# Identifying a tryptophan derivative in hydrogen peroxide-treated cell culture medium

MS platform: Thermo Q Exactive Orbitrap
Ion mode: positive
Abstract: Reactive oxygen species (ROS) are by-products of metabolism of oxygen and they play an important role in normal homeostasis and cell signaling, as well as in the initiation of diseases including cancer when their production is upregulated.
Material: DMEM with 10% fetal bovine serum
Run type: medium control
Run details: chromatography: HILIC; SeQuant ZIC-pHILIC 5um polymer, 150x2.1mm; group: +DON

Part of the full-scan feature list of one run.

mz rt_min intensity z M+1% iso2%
268.3411 5.96 4.9e4 - - -
123.0569 5.96 4.3e4 - - -
261.2240 5.98 4.6e5 1 14 5
241.9786 5.98 1.7e5 1 10 -
71.4285 5.98 4.5e4 - - -
368.9034 5.98 4.2e4 - - -
112.0395 5.98 4.1e4 - - -
135.0264 5.98 4.0e4 - - -
102.0287 5.98 3.7e4 - - -
239.9803 6.01 4.3e5 - - -
192.9851 6.01 3.1e5 - - -
194.9832 6.01 1.3e5 - - -
384.9303 6.01 1.2e5 1 28 50
220.1758 6.01 1.2e5 - - -
305.2189 6.01 8.4e4 - - -
184.0965 6.01 8.0e4 - - -
197.9624 6.01 7.3e4 - - -
261.1339 6.01 7.0e4 - - -
90.0377 6.01 6.3e4 - - -
93.0216 6.01 6.2e4 - - -
137.0370 6.01 6.1e4 - - -
209.0407 6.01 5.6e4 - - -
139.0334 6.01 3.9e4 - - -
413.9611 6.01 3.6e4 - - -
137.0307 6.03 1.3e5 - - -
306.1213 6.03 1.0e5 - - -
179.0603 6.03 7.7e4 - - -
324.0905 6.03 7.1e4 - - -
175.0532 6.05 8.6e4 - - -
246.1137 6.05 4.8e4 - - -
265.1766 6.05 4.4e4 - - -
213.0478 6.05 4.3e4 - - -
100.0220 6.05 3.8e4 - - -
138.0052 6.07 6.4e4 - - -
202.1068 6.11 2.0e5 1 11 -
154.0964 6.11 1.4e5 - - -
154.0269 6.11 1.4e5 - - -
225.0685 6.11 1.3e5 - - -
111.0556 6.11 9.8e4 - - -
138.0640 6.11 6.8e4 - - -
212.0399 6.11 6.8e4 - - -
97.0401 6.11 5.7e4 - - -
174.0757 6.11 4.5e4 - - -
188.1025 6.11 4.3e4 - - -
74.0607 6.13 1.5e5 - - -
155.0581 6.13 1.1e5 - - -
120.1021 6.13 1.0e5 - - -
137.0759 6.13 7.8e4 - - -
144.0654 6.13 6.5e4 - - -
239.1745 6.13 6.3e4 - - -
112.0508 6.13 6.0e4 - - -
156.0651 6.13 5.6e4 - - -
115.0868 6.13 5.3e4 - - -
81.0453 6.13 5.2e4 - - -
214.1542 6.13 4.8e4 - - -
198.0244 6.13 4.3e4 - - -
91.0296 6.13 3.8e4 - - -
73.0767 6.15 3.5e5 - - -
99.0557 6.15 2.4e5 - - -
140.0816 6.15 1.3e5 - - -
230.2471 6.15 1.0e5 1 18 -
136.0868 6.15 6.7e4 - - -
85.0766 6.15 6.5e4 - - -
137.0821 6.15 5.9e4 - - -
128.0819 6.15 4.6e4 - - -
264.0811 6.15 4.2e4 - - -
176.0427 6.15 4.0e4 - - -
258.0731 6.19 8.8e4 - - -
291.2342 6.19 7.0e4 - - -
198.0867 6.19 5.2e4 - - -
154.0257 6.21 1.9e5 - - -
134.1175 6.21 5.2e4 - - -
150.0785 6.21 4.8e4 - - -
132.1019 6.28 1.4e5 - - -
215.1384 6.28 9.0e4 - - -
112.0621 6.28 8.7e4 - - -
178.0528 6.28 6.8e4 - - -
137.0587 6.28 5.8e4 - - -
128.0706 6.30 5.2e5 - - -
280.1326 6.30 1.3e5 - - -
338.1653 6.32 2.2e5 1 6 -
276.1256 6.32 1.4e5 - - -
219.0758 6.32 9.9e4 - - -
182.0599 6.32 5.5e4 - - -
391.9595 6.32 3.8e4 - - -
290.1225 6.32 3.6e4 - - -
237.0864 6.34 5.1e5 1 10 -
328.1381 6.34 4.0e5 1 14 -
350.1200 6.34 1.2e5 1 17 -
90.0555 6.34 9.3e4 - - -
219.1334 6.34 8.9e4 - - -
360.1471 6.34 7.3e4 - - -
96.0449 6.34 4.3e4 - - -
191.0909 6.34 4.3e4 - - -
396.9151 6.34 4.1e4 - - -
212.1509 6.36 7.3e4 - - -
190.1432 6.36 6.6e4 - - -
275.0741 6.36 3.6e4 - - -
137.0457 6.39 1.7e5 - - -
146.0810 6.48 3.7e5 1 3 -
